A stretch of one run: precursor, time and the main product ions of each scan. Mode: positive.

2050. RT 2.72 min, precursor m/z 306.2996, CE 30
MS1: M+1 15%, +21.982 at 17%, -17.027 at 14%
128.9116 (26); 135.8525 (26); 155.8561 (24); 212.8074 (78); 212.8205 (100)

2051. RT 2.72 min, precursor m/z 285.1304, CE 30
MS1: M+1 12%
54.0796 (49); 62.0945 (47); 97.0760 (84); 136.0900 (44); 189.1019 (83); 196.2482 (44); 243.0840 (100)

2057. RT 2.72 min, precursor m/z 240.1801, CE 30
53.9602 (49); 89.0602 (100); 103.0133 (62); 133.9231 (63)

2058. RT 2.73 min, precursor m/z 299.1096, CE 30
85.1108 (39); 100.0073 (51); 111.0918 (50); 266.7112 (42); 299.1093 (100)

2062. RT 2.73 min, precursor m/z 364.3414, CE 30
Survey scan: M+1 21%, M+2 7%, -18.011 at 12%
51.9096 (31); 89.0600 (100); 151.0965 (47); 189.0898 (34)

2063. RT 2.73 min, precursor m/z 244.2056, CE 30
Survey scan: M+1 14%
78.9994 (5); 83.9421 (4); 112.1088 (5); 163.1484 (8); 211.9045 (44); 226.1799 (6); 244.2053 (100)

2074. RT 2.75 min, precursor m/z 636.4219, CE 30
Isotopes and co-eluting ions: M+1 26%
64.9080 (6); 184.0728 (100); 213.0413 (7); 213.1762 (8); 390.6727 (8); 535.8295 (8)

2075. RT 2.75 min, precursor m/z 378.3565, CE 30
52.0482 (40); 60.0628 (52); 178.9814 (44); 228.2414 (47); 257.7786 (53); 330.0612 (50); 334.1779 (42); 337.1031 (100)

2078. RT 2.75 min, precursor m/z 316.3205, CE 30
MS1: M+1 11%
106.0864 (23); 144.8922 (8); 210.0717 (100); 210.0839 (21); 210.0908 (14); 240.2287 (8); 276.1179 (7); 280.9507 (8); 300.1047 (7); 316.3201 (73)

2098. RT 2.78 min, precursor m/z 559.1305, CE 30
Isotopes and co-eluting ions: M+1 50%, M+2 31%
124.9645 (32); 280.2954 (27); 362.9710 (26); 437.8591 (30); 559.1295 (100)

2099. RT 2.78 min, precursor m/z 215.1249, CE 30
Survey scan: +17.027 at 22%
59.4095 (7); 77.6601 (8); 111.5095 (9); 119.3952 (8); 180.0592 (10); 213.1550 (37); 215.1249 (100)

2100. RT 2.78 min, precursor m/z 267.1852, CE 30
65.9181 (18); 95.9914 (17); 98.9847 (36); 108.8959 (15); 112.0497 (16); 128.1685 (18); 161.9975 (25); 174.9017 (16); 183.0913 (87); 212.9079 (18); 213.1380 (34); 213.1555 (55); 267.1851 (100)

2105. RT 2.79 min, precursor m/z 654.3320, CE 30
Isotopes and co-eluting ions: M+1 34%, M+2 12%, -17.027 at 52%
55.9760 (20); 73.9835 (21); 80.9330 (19); 119.0865 (19); 213.8053 (100); 273.0660 (21); 300.7610 (24); 325.2850 (20); 412.4038 (20); 426.7985 (22); 563.4795 (20); 581.2446 (39)

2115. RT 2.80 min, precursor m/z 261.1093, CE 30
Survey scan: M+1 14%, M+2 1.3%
62.9824 (4); 70.0653 (3); 87.0912 (3); 108.0679 (3); 161.9485 (4); 161.9570 (3); 164.8382 (3); 192.9397 (5); 211.9967 (28); 227.0224 (3); 240.0104 (3); 261.1093 (100)

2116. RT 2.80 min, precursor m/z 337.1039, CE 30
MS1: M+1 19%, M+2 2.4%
50.8743 (6); 54.7961 (5); 73.4586 (6); 78.3782 (6); 84.5883 (6); 87.5134 (5); 210.4146 (6); 211.4761 (12); 211.4882 (48); 232.2060 (6); 302.5509 (9); 302.5681 (11); 315.6608 (6); 337.1037 (100)

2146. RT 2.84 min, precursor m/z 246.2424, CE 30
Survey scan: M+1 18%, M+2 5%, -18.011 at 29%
84.9602 (4); 113.0089 (4); 154.1842 (4); 166.1299 (4); 169.8566 (4); 210.1798 (50); 210.1989 (7); 246.2420 (100)

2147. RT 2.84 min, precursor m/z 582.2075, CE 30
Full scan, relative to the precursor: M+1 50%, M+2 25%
79.9536 (8); 156.0132 (8); 205.7706 (8); 210.1750 (23); 210.1833 (100); 210.2005 (15); 286.9988 (8); 318.7748 (9); 440.0705 (8); 514.4384 (8)

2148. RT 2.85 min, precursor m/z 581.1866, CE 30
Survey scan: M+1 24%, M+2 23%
55.9900 (11); 87.9365 (11); 94.8612 (12); 111.9836 (13); 134.9913 (13); 184.0741 (12); 210.1329 (16); 210.1455 (15); 210.1608 (28); 210.1781 (100); 210.1943 (23); 213.1873 (13)

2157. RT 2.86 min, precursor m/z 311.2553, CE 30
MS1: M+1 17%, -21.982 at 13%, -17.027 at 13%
158.1649 (17); 206.8047 (17); 300.1875 (17); 303.9705 (17); 311.2553 (100)

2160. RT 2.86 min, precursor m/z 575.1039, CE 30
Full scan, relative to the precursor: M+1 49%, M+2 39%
52.9311 (15); 61.9766 (15); 121.9414 (16); 130.1715 (16); 156.1880 (15); 210.1734 (15); 210.1759 (15); 210.1926 (100); 210.2112 (52); 210.2263 (21); 227.1289 (15); 297.0476 (18); 297.7265 (15)

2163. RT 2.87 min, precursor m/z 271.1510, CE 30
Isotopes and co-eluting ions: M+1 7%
63.0785 (12); 63.0803 (10); 63.9671 (12); 76.0219 (12); 103.1353 (11); 123.0341 (11); 142.1146 (10); 145.9513 (11); 189.8995 (11); 190.1499 (10); 211.0945 (14); 213.8018 (55); 229.1044 (14); 271.1514 (100)

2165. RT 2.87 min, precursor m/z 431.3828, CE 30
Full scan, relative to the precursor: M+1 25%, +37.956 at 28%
51.0663 (13); 75.0186 (13); 132.8745 (13); 186.9576 (14); 211.9030 (16); 211.9188 (100); 211.9314 (30); 403.7256 (14)

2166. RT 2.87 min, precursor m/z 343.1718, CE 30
105.0336 (58); 163.0750 (100); 202.0335 (22); 211.9056 (47); 211.9214 (44); 278.8448 (22); 285.0102 (21); 297.1371 (21); 332.0550 (23)

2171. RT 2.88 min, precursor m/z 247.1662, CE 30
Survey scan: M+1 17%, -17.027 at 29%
59.9677 (6); 124.0869 (100); 203.8948 (6); 212.0020 (13); 212.0141 (50); 218.8986 (7)

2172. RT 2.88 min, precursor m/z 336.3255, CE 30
52.0833 (27); 68.9306 (27); 71.0861 (43); 89.0601 (100); 109.1015 (29); 151.0963 (58); 211.9852 (50); 212.0021 (59); 212.0242 (34); 325.8940 (30)

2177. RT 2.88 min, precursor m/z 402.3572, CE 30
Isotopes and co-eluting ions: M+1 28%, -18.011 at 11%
56.9353 (8); 62.8997 (8); 145.9415 (10); 283.2624 (100); 293.9177 (11); 320.8855 (10); 389.4410 (9)

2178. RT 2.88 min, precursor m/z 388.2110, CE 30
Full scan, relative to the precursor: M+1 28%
53.3002 (25); 60.6752 (25); 71.4929 (25); 89.0601 (100); 133.0857 (55); 211.4007 (97); 211.4194 (38); 214.3133 (43); 214.3230 (76); 234.1152 (30); 302.5576 (65)

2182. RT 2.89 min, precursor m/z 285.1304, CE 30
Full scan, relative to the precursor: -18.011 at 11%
95.1018 (40); 97.0764 (68); 110.0031 (37); 111.8935 (47); 145.0803 (44); 157.9729 (42); 173.1527 (37); 189.1018 (100); 222.7604 (39); 243.0838 (74); 256.9689 (37); 285.1302 (63)

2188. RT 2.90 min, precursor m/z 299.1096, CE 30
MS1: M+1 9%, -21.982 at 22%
68.0055 (37); 78.0388 (40); 102.9200 (35); 105.9809 (41); 168.1751 (40); 299.1090 (100)

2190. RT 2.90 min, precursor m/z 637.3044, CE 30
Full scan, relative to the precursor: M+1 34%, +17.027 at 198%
57.0705 (20); 177.9425 (12); 184.0728 (100); 260.9831 (11); 265.1639 (13); 281.8940 (12); 337.0236 (23); 393.0850 (27); 428.4026 (13); 469.1172 (14); 502.2689 (11); 525.1792 (46); 581.2424 (42); 604.4577 (11)

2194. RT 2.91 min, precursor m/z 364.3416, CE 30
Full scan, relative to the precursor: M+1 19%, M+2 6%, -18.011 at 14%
53.0402 (27); 89.0601 (100); 121.1165 (28); 127.8551 (28); 151.0964 (44); 215.9503 (27)

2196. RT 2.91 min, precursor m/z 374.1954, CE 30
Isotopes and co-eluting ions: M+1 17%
73.0474 (100); 91.0577 (66); 162.0196 (58); 232.1324 (66); 243.9980 (66); 259.9267 (56); 365.0842 (61)

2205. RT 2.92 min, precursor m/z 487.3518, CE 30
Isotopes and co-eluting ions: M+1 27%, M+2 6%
62.0606 (25); 92.8612 (8); 147.9150 (6); 155.0099 (11); 157.1646 (7); 315.3387 (10); 346.3322 (100)

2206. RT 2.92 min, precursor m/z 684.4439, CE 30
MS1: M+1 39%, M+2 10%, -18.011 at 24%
86.0967 (4); 184.0730 (100); 222.0884 (7)

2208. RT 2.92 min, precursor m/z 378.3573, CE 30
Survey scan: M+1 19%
57.6802 (33); 61.1977 (33); 80.6116 (34); 88.4361 (34); 92.1915 (32); 118.2655 (32); 208.5619 (38); 211.4949 (100); 211.5127 (44); 214.3136 (90); 214.3255 (98); 249.5904 (32); 322.5863 (32); 337.1030 (56)

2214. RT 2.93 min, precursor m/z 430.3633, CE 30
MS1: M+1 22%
69.9163 (23); 76.9724 (28); 79.0134 (25); 168.8809 (30); 173.0100 (26); 211.0057 (100); 211.0248 (43); 211.0410 (32)

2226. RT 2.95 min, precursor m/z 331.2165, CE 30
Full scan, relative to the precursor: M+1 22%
62.9365 (9); 166.1931 (10); 212.0540 (16); 212.0733 (23); 331.2164 (100)

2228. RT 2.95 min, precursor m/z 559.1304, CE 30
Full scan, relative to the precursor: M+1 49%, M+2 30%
63.0889 (6); 140.0466 (6); 162.0124 (6); 203.0740 (6); 215.0583 (6); 245.2701 (7); 354.1331 (8); 559.1298 (100)

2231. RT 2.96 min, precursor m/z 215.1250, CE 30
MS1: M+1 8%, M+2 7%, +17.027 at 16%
66.9717 (8); 215.1252 (100)

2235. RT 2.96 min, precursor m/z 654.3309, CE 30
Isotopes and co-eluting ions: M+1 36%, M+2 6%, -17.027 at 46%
53.9185 (30); 115.9718 (29); 137.8953 (31); 213.9301 (48); 213.9427 (100); 244.9970 (35); 445.6543 (37); 467.0386 (32); 494.9004 (35); 525.1796 (52); 581.2403 (100); 599.6533 (42)

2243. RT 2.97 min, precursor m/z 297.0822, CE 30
162.0225 (72); 169.1234 (64); 175.9267 (68); 211.9740 (69); 281.0522 (100)

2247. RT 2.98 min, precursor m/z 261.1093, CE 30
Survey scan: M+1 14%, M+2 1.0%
62.9823 (6); 84.0960 (3); 108.9282 (3); 123.1168 (4); 141.8813 (3); 191.9711 (4); 211.9903 (6); 212.0023 (23); 217.8469 (3); 261.1094 (100)

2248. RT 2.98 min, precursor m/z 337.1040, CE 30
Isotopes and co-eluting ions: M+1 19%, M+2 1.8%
94.9878 (7); 116.9672 (8); 151.8205 (6); 298.7126 (8); 337.1039 (100)

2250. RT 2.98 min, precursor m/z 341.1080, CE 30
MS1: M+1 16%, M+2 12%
79.8901 (15); 99.9555 (14); 110.8728 (13); 114.9130 (13); 118.1316 (13); 211.9347 (51); 211.9536 (30); 255.2570 (14); 271.1697 (14); 299.0608 (100)

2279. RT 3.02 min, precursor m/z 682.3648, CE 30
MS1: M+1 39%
69.9766 (88); 161.0323 (92); 184.0713 (97); 383.3076 (92); 456.6670 (94); 511.1211 (96); 638.8171 (100)

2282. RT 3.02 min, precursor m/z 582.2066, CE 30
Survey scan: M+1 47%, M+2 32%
52.9400 (5); 70.0488 (7); 136.1319 (6); 155.9064 (6); 182.8695 (6); 201.9509 (7); 210.2352 (100); 300.2624 (8); 355.0700 (7); 406.7866 (6); 433.9247 (7); 543.8757 (8)

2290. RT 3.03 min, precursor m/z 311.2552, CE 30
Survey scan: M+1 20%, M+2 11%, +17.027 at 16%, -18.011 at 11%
98.1210 (26); 109.1018 (28); 219.9283 (27); 230.9409 (34); 275.7277 (29); 275.9902 (29); 278.1516 (27); 283.9791 (26); 311.2553 (100)

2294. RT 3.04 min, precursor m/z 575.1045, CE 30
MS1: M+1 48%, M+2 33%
87.1214 (10); 142.0746 (10); 195.2427 (12); 211.7786 (100); 211.9220 (12); 225.0870 (12); 261.8420 (11); 414.4284 (11); 499.6749 (12)

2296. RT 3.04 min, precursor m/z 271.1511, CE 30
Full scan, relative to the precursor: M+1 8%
51.8994 (12); 57.8990 (11); 74.9057 (12); 211.0937 (18); 213.8081 (73); 229.1041 (25); 243.1817 (13); 271.1512 (100)

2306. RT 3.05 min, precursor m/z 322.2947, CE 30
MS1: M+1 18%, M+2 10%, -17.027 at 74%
71.9897 (9); 89.0601 (18); 133.0852 (7); 137.1069 (9); 147.1459 (7); 151.0959 (16); 212.0694 (61); 281.0508 (16); 289.1875 (7); 299.0609 (100)

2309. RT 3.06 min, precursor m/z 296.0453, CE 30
52.9879 (14); 96.0393 (13); 107.9808 (15); 112.0491 (14); 139.0147 (14); 191.0703 (16); 211.0021 (64); 211.0149 (100)

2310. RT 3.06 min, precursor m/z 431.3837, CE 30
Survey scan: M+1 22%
77.0727 (18); 101.1119 (14); 112.0537 (15); 129.1303 (15); 161.8706 (16); 210.9828 (18); 210.9984 (100); 211.0147 (38); 335.3839 (16); 358.1052 (17); 398.4567 (16); 419.7298 (19)

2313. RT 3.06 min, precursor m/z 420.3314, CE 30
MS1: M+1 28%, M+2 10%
51.0672 (7); 127.0733 (9); 171.1375 (100); 206.8986 (9); 288.7845 (10); 303.8662 (10); 334.0983 (11); 353.4071 (10); 357.9714 (9)

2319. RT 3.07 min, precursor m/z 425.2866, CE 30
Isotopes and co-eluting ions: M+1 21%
77.8839 (6); 89.0599 (8); 159.0071 (7); 172.0583 (6); 175.2091 (6); 263.2290 (6); 269.7186 (6); 425.2858 (100)

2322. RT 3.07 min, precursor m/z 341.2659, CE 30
58.0179 (8); 88.0010 (8); 93.8727 (9); 116.1348 (11); 141.8804 (8); 164.0154 (11); 211.9328 (27); 211.9505 (21); 223.1508 (11); 281.0508 (16); 299.0607 (100); 335.3683 (8); 341.2654 (39)

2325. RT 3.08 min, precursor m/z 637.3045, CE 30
57.0706 (7); 86.0971 (4); 184.0731 (100); 185.0763 (18); 337.0219 (14); 345.7176 (3); 393.0859 (14); 469.1175 (9); 525.1794 (25); 581.2417 (23); 621.5613 (4)

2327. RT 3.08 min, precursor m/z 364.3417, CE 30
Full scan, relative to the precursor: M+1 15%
73.9805 (20); 89.0600 (38); 150.8529 (24); 151.0962 (41); 214.1335 (20); 214.1830 (100); 214.1958 (42); 294.0233 (24)

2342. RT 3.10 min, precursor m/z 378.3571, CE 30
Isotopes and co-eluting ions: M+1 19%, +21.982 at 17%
61.9846 (69); 75.0214 (54); 89.0600 (100); 112.0702 (54); 161.8451 (81); 337.1039 (89)

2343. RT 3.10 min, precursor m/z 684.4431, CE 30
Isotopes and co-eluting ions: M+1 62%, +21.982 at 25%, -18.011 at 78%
97.8793 (15); 98.0413 (15); 184.0729 (100); 195.0364 (15); 213.1560 (69); 213.1685 (25); 222.0482 (13); 385.6758 (16); 406.4878 (15); 423.7516 (13); 437.8327 (16); 545.0153 (16); 558.5264 (20)

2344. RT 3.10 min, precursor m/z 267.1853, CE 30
98.9842 (26); 107.9198 (15); 131.9365 (17); 147.0388 (17); 161.9969 (26); 183.0917 (63); 185.9035 (31); 212.8441 (100); 212.8565 (24); 225.0423 (30); 267.1842 (95)

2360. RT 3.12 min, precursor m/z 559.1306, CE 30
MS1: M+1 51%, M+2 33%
56.9272 (2); 75.0524 (2); 107.9239 (2); 157.0815 (2); 162.1969 (3); 229.0064 (2); 257.1984 (2); 297.0167 (2); 345.2929 (2); 358.2287 (2); 559.1302 (100)

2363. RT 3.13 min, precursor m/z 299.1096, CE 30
135.1516 (12); 157.1017 (12); 212.0620 (100); 272.0223 (13); 281.0512 (41); 299.1104 (22)

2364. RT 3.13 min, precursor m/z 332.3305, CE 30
58.9706 (8); 89.0406 (9); 91.0546 (12); 105.0338 (10); 149.0595 (100); 212.0481 (33); 212.0650 (21); 231.2091 (10); 263.0120 (11); 332.3309 (29)

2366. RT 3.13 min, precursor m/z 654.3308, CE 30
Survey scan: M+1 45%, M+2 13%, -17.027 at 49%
160.9349 (14); 174.2147 (15); 211.0617 (100); 211.0744 (66); 326.0489 (16); 481.0148 (16); 525.1804 (22); 581.2388 (39)

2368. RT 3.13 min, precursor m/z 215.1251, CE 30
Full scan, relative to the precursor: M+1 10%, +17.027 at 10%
63.9987 (7); 90.1254 (8); 99.0421 (7); 112.9576 (7); 141.0985 (8); 168.8197 (8); 215.1252 (100)

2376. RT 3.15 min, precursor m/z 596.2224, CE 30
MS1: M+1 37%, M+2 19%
53.0413 (11); 60.0813 (26); 60.9117 (11); 89.9561 (9); 210.0838 (13); 210.0989 (10); 210.1117 (18); 210.1285 (100); 210.1443 (24); 240.9013 (11); 282.2751 (12); 441.2710 (11); 470.8747 (11)

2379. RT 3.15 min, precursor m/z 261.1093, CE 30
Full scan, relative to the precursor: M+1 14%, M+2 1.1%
62.9823 (6); 205.1443 (4); 211.9966 (27); 261.1091 (100)

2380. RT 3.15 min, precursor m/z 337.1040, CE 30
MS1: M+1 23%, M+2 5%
68.9158 (9); 112.8830 (9); 122.9256 (8); 199.1507 (8); 244.7404 (9); 337.1036 (100)

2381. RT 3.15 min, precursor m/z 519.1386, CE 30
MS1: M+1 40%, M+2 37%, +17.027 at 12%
73.0473 (19); 91.0578 (35); 121.0576 (12); 149.0450 (37); 151.1958 (13); 167.0554 (48); 222.0502 (13); 281.0509 (22); 281.2223 (12); 299.0619 (100); 344.9767 (18); 358.1168 (14); 370.9337 (14); 403.8485 (13)

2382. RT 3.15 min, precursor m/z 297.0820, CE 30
111.9429 (36); 146.9172 (36); 243.0048 (43); 247.2571 (41); 281.0512 (100); 283.0304 (93); 291.8926 (45)

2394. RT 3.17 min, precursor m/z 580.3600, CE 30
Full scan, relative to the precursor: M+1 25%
51.9252 (7); 184.0728 (100); 210.1621 (17); 210.1782 (73); 210.1949 (18); 210.2075 (11); 210.2347 (9); 549.1029 (8)

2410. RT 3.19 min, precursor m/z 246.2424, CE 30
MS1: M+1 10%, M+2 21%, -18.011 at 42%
72.0270 (5); 84.9600 (4); 97.0718 (4); 102.0251 (4); 157.9103 (4); 163.8614 (4); 237.9463 (5); 246.2422 (100)

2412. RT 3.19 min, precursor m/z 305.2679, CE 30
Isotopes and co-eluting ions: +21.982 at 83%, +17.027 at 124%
53.0236 (33); 59.0309 (33); 89.0600 (100); 97.1354 (34); 120.0897 (33); 125.8279 (32); 248.0377 (34); 264.1013 (41)

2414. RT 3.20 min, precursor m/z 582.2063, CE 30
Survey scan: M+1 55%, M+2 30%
85.8962 (7); 94.0931 (7); 172.1204 (8); 210.2318 (100); 210.2444 (18); 219.1645 (8); 286.7048 (9)

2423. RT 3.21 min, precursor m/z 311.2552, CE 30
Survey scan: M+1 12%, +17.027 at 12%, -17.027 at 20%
64.9752 (33); 126.0784 (36); 269.9774 (49); 284.3065 (46); 311.2549 (100)

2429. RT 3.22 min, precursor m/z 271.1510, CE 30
119.9517 (17); 120.9173 (13); 211.0931 (13); 211.9196 (98); 211.9322 (25); 271.1510 (100)

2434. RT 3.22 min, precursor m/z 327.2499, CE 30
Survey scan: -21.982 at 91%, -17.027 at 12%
50.0633 (13); 89.0601 (68); 131.0003 (13); 138.9484 (14); 142.1638 (13); 160.1529 (15); 184.2327 (14); 197.9813 (16); 283.1694 (15); 302.3662 (14); 327.2496 (100)

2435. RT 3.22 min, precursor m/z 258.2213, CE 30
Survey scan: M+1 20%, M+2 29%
50.0175 (7); 53.9557 (8); 146.9077 (8); 160.8229 (8); 203.7793 (8); 209.7622 (9); 258.2212 (100)

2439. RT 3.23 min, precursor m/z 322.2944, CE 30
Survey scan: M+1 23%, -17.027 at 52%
50.0424 (5); 89.0601 (18); 112.0637 (4); 145.8334 (5); 151.0963 (8); 271.9337 (4); 281.0508 (15); 299.0609 (100)

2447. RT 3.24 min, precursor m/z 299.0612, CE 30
84.0794 (6); 113.8783 (5); 161.9186 (7); 169.8402 (6); 183.2074 (6); 225.2046 (5); 281.0508 (18); 299.0609 (100)

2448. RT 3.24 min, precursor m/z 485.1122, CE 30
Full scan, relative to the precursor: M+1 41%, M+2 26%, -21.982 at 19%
76.9249 (72); 89.0600 (98); 100.9653 (81); 117.8563 (68); 144.1910 (67); 263.0579 (100); 270.9422 (70); 310.9061 (70); 326.8277 (76); 386.4464 (71); 475.2768 (75)

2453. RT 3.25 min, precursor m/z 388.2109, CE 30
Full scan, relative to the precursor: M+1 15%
51.0066 (48); 89.0601 (100); 106.0170 (46); 114.8541 (42); 133.0857 (75); 155.9221 (49); 161.9272 (52); 210.2033 (52); 266.1941 (60); 315.6675 (53)

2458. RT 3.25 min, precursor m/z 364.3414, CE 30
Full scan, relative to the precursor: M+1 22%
76.9062 (20); 89.0601 (48); 125.1293 (20); 126.8447 (19); 151.0960 (45); 161.9273 (24); 184.1613 (19); 186.2304 (18); 202.1631 (19); 214.1924 (100)

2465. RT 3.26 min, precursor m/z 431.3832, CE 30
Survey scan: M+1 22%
91.0575 (100); 159.0867 (68); 160.9032 (68); 161.9335 (72); 246.3126 (64); 426.7843 (70)

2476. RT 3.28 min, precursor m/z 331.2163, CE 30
50.0425 (13); 74.9792 (11); 88.1124 (10); 210.9678 (100); 210.9801 (30); 210.9885 (16); 257.2616 (11); 322.3719 (12); 331.2163 (100)

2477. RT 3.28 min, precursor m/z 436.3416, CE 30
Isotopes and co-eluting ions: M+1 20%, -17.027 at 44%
53.0146 (78); 121.9630 (87); 162.1895 (86); 179.0818 (83); 185.1753 (100); 224.0388 (94); 338.2949 (89); 397.9828 (84)

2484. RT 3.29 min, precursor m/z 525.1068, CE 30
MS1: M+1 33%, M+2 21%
60.9702 (48); 188.7944 (55); 436.9503 (58); 525.1072 (100)

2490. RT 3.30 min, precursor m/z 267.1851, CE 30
55.0552 (15); 62.0435 (15); 85.9279 (16); 98.9844 (22); 126.0769 (16); 161.9969 (21); 162.9121 (19); 183.0915 (80); 185.9034 (40); 213.1387 (21); 213.1530 (78); 213.1667 (16); 225.0421 (47); 267.1849 (100)

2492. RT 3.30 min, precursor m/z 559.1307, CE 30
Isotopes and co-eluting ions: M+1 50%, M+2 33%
103.9011 (3); 117.1545 (3); 221.1256 (2); 229.7535 (3); 387.2975 (4); 483.1609 (3); 559.1299 (100)

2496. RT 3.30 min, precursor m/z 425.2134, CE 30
89.0599 (26); 133.0866 (19); 211.0526 (100); 211.0675 (20)

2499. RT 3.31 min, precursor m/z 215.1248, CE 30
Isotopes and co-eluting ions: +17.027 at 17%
116.9317 (8); 138.1095 (8); 144.9992 (8); 163.8905 (8); 215.1249 (100)

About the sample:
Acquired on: Thermo Q Exactive HF-X Orbitrap
Preparation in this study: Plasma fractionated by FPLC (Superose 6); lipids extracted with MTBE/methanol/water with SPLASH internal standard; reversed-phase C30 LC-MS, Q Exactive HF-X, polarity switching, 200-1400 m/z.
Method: reversed phase C30, polarity switching
Run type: pooled QC
Sample: material: Blood (plasma); sec fraction: QC Pool; chromatography: Reversed phase; Thermo Accucore C30 (150 x 2.1 mm, 2.6 µm)
Dataset: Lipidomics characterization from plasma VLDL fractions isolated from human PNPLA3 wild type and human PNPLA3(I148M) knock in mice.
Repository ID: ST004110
